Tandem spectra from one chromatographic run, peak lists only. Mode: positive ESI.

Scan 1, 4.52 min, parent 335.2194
strong (>30%): 335.2204
medium (5-30%): 105.0343 145.1044 149.0592 153.0082 333.2031
weak (<5%): 81.0693 93.0709 112.0830 123.0458 129.0881 130.0658 131.0728 151.1155 152.0777 161.0958 166.0704 181.1069 183.1092 188.0795 194.1187 197.0151 224.1092 277.1745 286.0983 304.1933 317.2005 319.1520

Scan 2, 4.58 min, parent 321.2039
strong (>30%): 321.2057
medium (5-30%): 96.0569 102.0622 109.0998 111.0779 117.0889 139.1124 149.0589 150.0925 150.1303 151.1047 158.0700 164.0828 165.0911 179.0671 204.0113 218.1112 229.0891 232.1073 248.0339 251.0917 259.1672 260.1355 264.1525 279.1080 305.1670 319.1893 319.2875

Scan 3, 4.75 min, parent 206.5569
strong (>30%): 105.0327
medium (5-30%): 77.0387 95.0457 106.0357 147.9807 150.1248 151.1349 160.9920 162.9838 179.0024 180.0047 196.1248 197.0133 204.0534
weak (<5%): 79.0525 93.0005 119.0006 120.9940 125.0713 149.0942 160.1123 163.9603 165.9894 193.1163 199.0066 200.9841 201.9881 202.0116

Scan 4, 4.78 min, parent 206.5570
strong (>30%): 105.0325
medium (5-30%): 106.0345 160.9904 177.0946 179.0040 197.0101
weak (<5%): 77.0256 77.0348 81.0677 85.1029 87.0426 93.0049 94.0694 116.9992 119.0937 122.0575 132.0889 141.1638 150.0544 150.1323 164.9698 165.9753 177.0000 177.0609 182.9800 186.1046 195.0508 200.9833

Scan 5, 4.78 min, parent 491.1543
strong (>30%): 105.0329 149.0602 334.0961
medium (5-30%): 79.0546 179.0008 197.0136 215.0230 335.1007 489.3093
weak (<5%): 97.0641 107.0844 127.0976 127.1121 131.0708 138.1043 153.1279 160.9899 177.1660 211.0945 223.0938 285.0701 303.1907 337.1731 345.2067 371.0841 381.2761 471.3542 489.3606

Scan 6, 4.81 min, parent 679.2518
strong (>30%): 337.1059 365.1383
medium (5-30%): 123.1184 149.0585 183.0327 227.0593 227.1313 245.2187 338.1132 365.2290 366.1385 371.2513 406.2279 445.2239 619.2150 677.3603 677.4344
weak (<5%): 151.1123 159.1161 238.9984 245.1380 323.1779 339.2442 368.1706 369.2740 425.1976 463.2931 676.4581

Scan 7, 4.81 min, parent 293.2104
strong (>30%): 79.0526 81.0686 83.0500 107.0869 145.1027 163.0760 277.1843 277.2147 293.2136
medium (5-30%): 77.0385 105.0710 107.0498 107.0728 117.0578 120.0850 122.0954 123.0806 132.0815 149.0736 171.0967 178.0871 179.1469 205.1265 212.9127 220.0552 237.1428 256.1711 274.2531

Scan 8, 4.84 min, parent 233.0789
strong (>30%): 233.0810
medium (5-30%): 79.0519 99.0783 105.0310 119.0836 151.0748 171.0303 179.0034 187.9618 189.0457 193.1060 201.0396 201.1166 204.1286 214.1777 217.1238 220.1214 223.1057 227.0576
weak (<5%): 121.0998

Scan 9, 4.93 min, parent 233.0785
strong (>30%): 233.0807
medium (5-30%): 102.9693 105.0359 113.1336 117.0466 121.1016 130.0674 131.9296 132.9690 134.0524 142.9457 168.1113 177.0205 178.9933 197.0113 199.1613 200.0866 201.1094 207.1571 209.1118 217.0834 218.9682 219.0122 230.0351
weak (<5%): 168.8507 231.2803

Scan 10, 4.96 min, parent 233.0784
strong (>30%): 101.0241 233.0800
medium (5-30%): 84.9623 94.9781 102.0261 105.0354 108.0138 123.0763 144.0863 151.0735 165.0891 166.0696 184.0704 184.9851 196.9870 201.0064 208.0354 210.1320 217.1086
weak (<5%): 206.9695 217.2757 225.0657

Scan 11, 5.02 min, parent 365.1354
strong (>30%): 365.1375
medium (5-30%): 105.0346 107.0860 108.9643 141.0900 151.1161 172.9371 196.1660 203.1327 226.0812 242.1243 245.2050 249.1485 349.2360 363.2516
weak (<5%): 91.0518 93.0689 125.0185 142.9990 181.0958 187.0452 193.1148 194.0921 203.0745 221.0520 229.0760 315.2162 331.2614

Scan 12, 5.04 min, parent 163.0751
strong (>30%): 105.0325 119.0485 163.0765
medium (5-30%): 77.0467 118.9976 124.0520 145.9654
weak (<5%): 121.0633 135.1146

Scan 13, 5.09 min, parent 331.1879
strong (>30%): 149.0589 331.1894
medium (5-30%): 105.0323 119.0478 150.0645 163.0765 164.0767
weak (<5%): 77.0386 88.0739 106.0347 120.0499 121.0981 123.1173 129.1257 131.0045 133.1072 155.1057 157.1218 173.0976 181.1322 188.1055 196.8610 206.1045 217.1894 271.1433 288.2059 308.2025 329.1717

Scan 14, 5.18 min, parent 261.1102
strong (>30%): 261.1084
medium (5-30%): 93.0702 97.0611 99.0807 105.0702 128.9857 133.0977 150.1280 156.9745 159.0262 163.0029 189.0768 216.1496 250.1279
weak (<5%): 121.1008 123.1093 144.8669 171.1168 193.1071 210.9699 221.1496

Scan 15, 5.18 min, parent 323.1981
strong (>30%): 136.9999
medium (5-30%): 155.0116 193.0628 211.0743 267.1364 321.2396
weak (<5%): 98.9741 99.0843 109.0064 118.9201 124.9972 136.0562 138.9762 147.9795 149.0087 184.9867 206.0736 209.0755 209.1246 213.0539 220.0733 221.1799 249.1179 251.0769 276.0804 285.8560 307.2632 321.2124

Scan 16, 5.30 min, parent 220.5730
strong (>30%): 105.0326 179.0029 197.0146 215.0223
medium (5-30%): 77.0379 81.0324 90.9464 106.0338 117.0634 119.0481 120.9921 132.9711 137.9734 146.0989 150.9819 152.9626 153.9847 160.9922 161.1338 161.9988 162.9577 203.1467 209.0682 212.9822 213.9849 216.0268 218.0690
weak (<5%): 134.9340

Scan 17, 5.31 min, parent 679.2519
strong (>30%): 337.1041 365.1371
medium (5-30%): 338.1104 366.1408
weak (<5%): 339.1114

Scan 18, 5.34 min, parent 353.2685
strong (>30%): 81.0547 82.0646 83.0867 93.0673 95.0506 95.0854 99.0811 107.0842 109.1018 114.0988 119.0481 130.8951 139.0107 153.1261 158.0112 173.1320 183.1462 187.1176 263.2330 264.8649 279.2354 293.2101 305.1593 336.6839 337.2585 337.2902 343.6891 351.2448

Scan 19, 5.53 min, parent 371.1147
strong (>30%): 105.0330 163.0756
medium (5-30%): 77.0377 106.0380 164.0782
weak (<5%): 91.0531 99.0777 107.0465 163.0408 163.9857 239.1712 293.0306 295.0475 313.0572 317.1934 341.0327 357.0502

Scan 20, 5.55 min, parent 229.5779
strong (>30%): 105.0324 160.9912 179.0006 197.0093 215.0217
medium (5-30%): 77.0371 83.0890 93.0710 95.0455 116.9999 136.0653 157.0808 159.0815 162.9808 171.0299 176.0953 180.0042 184.0045 199.0612 209.0656 214.1328 218.0670
weak (<5%): 84.8848 112.9917 147.9853 174.1381 199.0295 202.0183

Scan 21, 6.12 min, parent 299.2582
strong (>30%): 83.0849 97.1011 111.1165 123.1158 141.1273 245.2263 253.2517 263.2367 299.2596
medium (5-30%): 79.0530 81.0693 95.0844 107.0830 109.0995 119.0863 121.1009 125.1309 133.1025 142.1297 147.1163 151.1131 161.1335 165.1635 179.1427 179.1796 193.1609 235.2439 281.2491

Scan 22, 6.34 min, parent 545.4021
strong (>30%): 545.4019
weak (<5%): 81.0694 87.0414 89.0592 97.0987 122.1041 129.1090 147.0464 149.1340 155.0818 182.9681 193.0069 201.1225 203.1244 227.1252 228.0807 229.9198 247.1711 252.1653 280.0186 290.1617 321.2552 328.2330 331.1997 378.1829 464.0245 524.3690 543.3881

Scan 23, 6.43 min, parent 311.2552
strong (>30%): 311.2571
medium (5-30%): 149.0603
weak (<5%): 80.0224 81.0740 83.0739 85.0431 93.0728 95.0863 99.0620 104.9399 105.0332 109.0637 110.9526 125.0994 139.0955 155.1056 163.1519 165.0207 172.1127 191.0020 205.0079 217.0647 218.8584 223.1329 259.1285 293.2513 294.2785 303.1857

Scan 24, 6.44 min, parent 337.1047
strong (>30%): 337.1060
medium (5-30%): 193.1227
weak (<5%): 82.0353 85.1017 99.0854 123.1144 125.0911 129.0552 133.0859 153.0911 155.9682 164.0850 165.0891 171.0997 190.9996 191.0697 194.1231 200.8560 213.1343 223.1762 225.0477 235.2082 246.1949 263.1913 291.1979 292.2015 316.6953 320.7520

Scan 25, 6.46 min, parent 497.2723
strong (>30%): 497.2730
weak (<5%): 79.0574 85.1017 89.0586 133.0847 135.1176 149.0586 171.0710 177.1261 195.1184 197.1315 199.1143 239.1523 283.1772 293.1133 295.7846 303.1809 321.1903 367.2198 395.2059 441.2087 442.2167 454.3419 479.4009 480.3989 495.3553

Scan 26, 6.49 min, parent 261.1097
strong (>30%): 261.1103
medium (5-30%): 99.0829 121.1064 123.0831 151.0607 151.1101 192.1006 205.1900 250.0789 257.0837
weak (<5%): 109.0648 144.9978 243.2097

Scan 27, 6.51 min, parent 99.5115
strong (>30%): 96.0089 97.0084
medium (5-30%): 86.9236 87.0714 88.0052 89.0018 92.9499 93.0038 98.0070

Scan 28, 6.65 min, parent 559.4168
strong (>30%): 559.4149
medium (5-30%): 81.0682 83.0871 117.0682 131.0846 151.1113 217.1069 257.1435 261.1466 557.4426
weak (<5%): 79.0505 91.0534 99.0412 119.0859 120.0914 121.0602 163.0808 165.1216 179.1082 210.0214 241.2105 278.2109 297.0338 324.6632 325.0478 325.2072 403.2459 557.3499

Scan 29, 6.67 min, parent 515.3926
strong (>30%): 515.3904
medium (5-30%): 207.1729 270.0948 292.2242 337.1744 372.2257 513.3600
weak (<5%): 81.0683 83.0823 135.0793 147.1184 151.1428 175.0718 175.1077 184.0733 246.0134 246.1542 262.1721 269.1315 280.0714 287.0750 358.2393 368.2008 399.0818 399.2533 406.3837 474.2372 483.3674

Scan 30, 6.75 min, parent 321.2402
strong (>30%): 321.2383
medium (5-30%): 97.0659 99.0783 125.9553 149.0900 179.1425 182.1106 191.0915 221.1124 251.9949 259.2151 289.1842 293.1864 306.3424
weak (<5%): 81.0653 109.9925 119.0851 121.0956 129.0893 139.9866 171.1204 183.1035 203.0608 263.1626 265.2517 301.2975 317.2019 319.3076

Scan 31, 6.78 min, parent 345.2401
strong (>30%): 105.0332 163.0753 345.2421
medium (5-30%): 97.0612 97.1027 119.0820 164.0811 165.0421 178.1288 191.0040 199.0277 215.1287 273.2705 303.6887 328.1093
weak (<5%): 89.0416 95.0498 111.1175 120.8542 143.0806 205.0837 205.1949 211.2125 220.1100 228.1363 287.0834 313.2638 343.2688

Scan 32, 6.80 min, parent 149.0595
strong (>30%): 105.0322 149.0611
medium (5-30%): 78.0430 116.9725 120.0928
weak (<5%): 77.0407 107.0877 123.1185 126.9662

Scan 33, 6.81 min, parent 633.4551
strong (>30%): 633.4544
medium (5-30%): 87.0438 159.1168 307.2640 631.4152 631.4533
weak (<5%): 112.9918 119.0827 134.1074 150.8691 157.0482 173.1125 177.1113 185.0762 195.0970 207.1320 215.1137 221.0269 232.1335 247.1324 309.1530 333.1692 369.1535 372.1165 433.1261 460.7531 598.3690 630.4021

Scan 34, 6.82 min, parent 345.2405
strong (>30%): 105.0335 163.0749 345.2425
medium (5-30%): 106.0396 164.0802
weak (<5%): 79.0519 81.0677 85.1037 121.0970 133.9301 141.1301 147.0183 163.1376 165.1437 167.1407 183.9800 193.1622 200.2008 209.1935 237.1433 248.2488 257.1735 261.0981 289.2879 290.3008 298.2823 329.2913 343.1924

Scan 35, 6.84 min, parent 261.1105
strong (>30%): 245.2254 261.1070
medium (5-30%): 81.0687 93.0686 95.0861 97.0666 97.1021 119.0871 123.1175 133.0987 134.1101 135.0733 135.1193 137.0994 147.1123 149.1297 163.1491 164.0915 175.1157 175.1413 179.1455 179.1814 189.1701 197.9589 205.8496 220.8633 221.2339 248.1598

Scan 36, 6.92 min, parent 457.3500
strong (>30%): 457.3514
medium (5-30%): 95.0846 107.0865 115.9649 137.1317 147.1126 201.1500 248.0898 293.2904 313.1665 396.3476 439.3504
weak (<5%): 101.0614 105.0715 113.0620 121.0079 129.0731 132.9950 143.1070 145.1005 167.0397 183.1054 245.0809 273.0842 285.9641 312.2636 395.3129 444.5233

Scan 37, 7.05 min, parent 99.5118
strong (>30%): 88.0044 97.0089
medium (5-30%): 79.0007 89.0026 97.0449 98.0047

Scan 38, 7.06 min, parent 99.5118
strong (>30%): 97.0099
medium (5-30%): 81.0349 83.9978 88.0018 89.0053 98.0056
weak (<5%): 97.9530

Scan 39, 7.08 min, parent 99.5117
strong (>30%): 88.0037 97.0091
medium (5-30%): 78.9977 89.0018 97.9986
weak (<5%): 79.9930

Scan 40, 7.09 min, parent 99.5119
strong (>30%): 97.0089
medium (5-30%): 78.9991 87.0020 88.0032 89.0008 98.0077
weak (<5%): 79.9974 84.9406 87.9178 92.9452 94.0010 97.0348 97.0455

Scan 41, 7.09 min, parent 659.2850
strong (>30%): 659.2880
medium (5-30%): 227.1544 337.0999 343.1725 347.2551 361.2052 447.3043 451.3171 467.3038 513.3541 582.2834 657.4489
weak (<5%): 141.0882 143.1007 148.1196 149.1302 164.0760 197.0047 202.0533 208.1107 219.0296 234.1701 245.0596 255.0052 272.1467 293.2124 390.2820 404.2452

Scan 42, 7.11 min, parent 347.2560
strong (>30%): 347.2566
medium (5-30%): 86.1025 105.0339 117.9614 165.0727 189.0744 235.0864 327.2872
weak (<5%): 81.0707 157.9893 164.0791 165.9814 173.0569 183.0997 197.0782 204.9993 208.1409 220.1816 226.1507 242.0833 248.1639 303.0902 327.1733 339.1123 345.1077 345.2038

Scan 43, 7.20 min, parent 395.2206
strong (>30%): 174.9883 189.0058 313.1650 331.1793 349.1880 367.1974 369.1945
medium (5-30%): 116.9760 130.9964 134.9955 140.9826 142.9991 147.1205 152.9950 153.0211 158.9960 170.9974 173.0087 176.9888 177.0065 179.0020 184.9862 187.0239 199.0238 315.1728 351.1840 368.1977 372.2066

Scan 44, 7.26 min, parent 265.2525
strong (>30%): 247.2416 265.2534
medium (5-30%): 81.0689 83.0843 93.0696 95.0843 97.0656 97.1004 107.0844 109.1003 111.1164 121.1012 123.1183 125.0955 125.1322 135.1161 136.1217 137.1328 149.1338 163.1479 165.1647 248.2454
weak (<5%): 108.0834 127.1090 139.1068 151.1497 152.1490 179.1788

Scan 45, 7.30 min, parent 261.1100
strong (>30%): 261.1108
medium (5-30%): 116.9751 123.0751 135.9661 153.9925 157.0738 164.9791 203.1445 226.1459 235.1673 235.9226
weak (<5%): 136.9699 150.9908 209.0170 233.8991

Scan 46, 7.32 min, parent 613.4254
strong (>30%): 613.4275
medium (5-30%): 317.1737
weak (<5%): 83.0808 95.0504 109.1010 148.0028 173.0888 187.8349 190.0981 271.1844 277.7867 297.1425 308.1970 310.2263 317.1042 318.1820 331.1683 348.3952 472.4182 481.2388 506.0114 508.9650 577.3336 597.5521 610.3703 611.2966 611.3508 611.4114

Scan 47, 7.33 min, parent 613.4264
strong (>30%): 613.4268
medium (5-30%): 99.0797 121.0627 317.1746
weak (<5%): 93.0705 117.0937 144.0733 163.1122 179.0976 189.0912 207.1044 219.1871 227.0182 236.8457 256.1331 283.2658 291.2499 303.7744 309.2874 311.2900 329.1609 342.0218 371.0759 372.1055 579.3036 595.5490 610.3586 611.4758

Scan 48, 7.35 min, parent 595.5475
strong (>30%): 595.5484
medium (5-30%): 77.0039 113.0766 117.0352 131.0850 577.5401
weak (<5%): 75.0232 97.1008 99.0269 99.0624 123.1137 127.0915 140.0094 144.0928 163.1173 173.0969 246.1013 279.1542 281.2582 309.2881 315.1890 319.1786 325.2506 337.2663 339.2929 403.1592 593.3662 593.4084

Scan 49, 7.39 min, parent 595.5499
strong (>30%): 595.5486
medium (5-30%): 77.0052 83.0865 91.0545 115.1128 137.0556 137.0824 156.0976 158.0944 159.1237 170.9970 174.8514 177.0029 185.1373 193.0898 227.0261 245.0280 263.0463 274.0479 310.9925 320.1046 337.0959 368.3601 402.3482 427.1502 557.3008 593.3666 593.5197

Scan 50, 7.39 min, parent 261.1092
strong (>30%): 261.1092
medium (5-30%): 117.0685 202.8692 206.8735 208.1439 219.1490 238.9901 245.2285 255.9163
weak (<5%): 193.1354 241.0880

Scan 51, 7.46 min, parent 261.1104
strong (>30%): 261.1102
medium (5-30%): 119.0834 183.1452 192.9873 200.9839 204.1335 210.8791 226.1543 230.8765 235.0260 238.8796 253.8833
weak (<5%): 161.0995 164.1462 219.0124 233.8990 254.9048 256.8790

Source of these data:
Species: Homo sapiens
Instrument: maXis
This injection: material: stool; clinical group: vaginal birth; extract: 90% EtOH; treatment: antibiotic use within <6 months
Project: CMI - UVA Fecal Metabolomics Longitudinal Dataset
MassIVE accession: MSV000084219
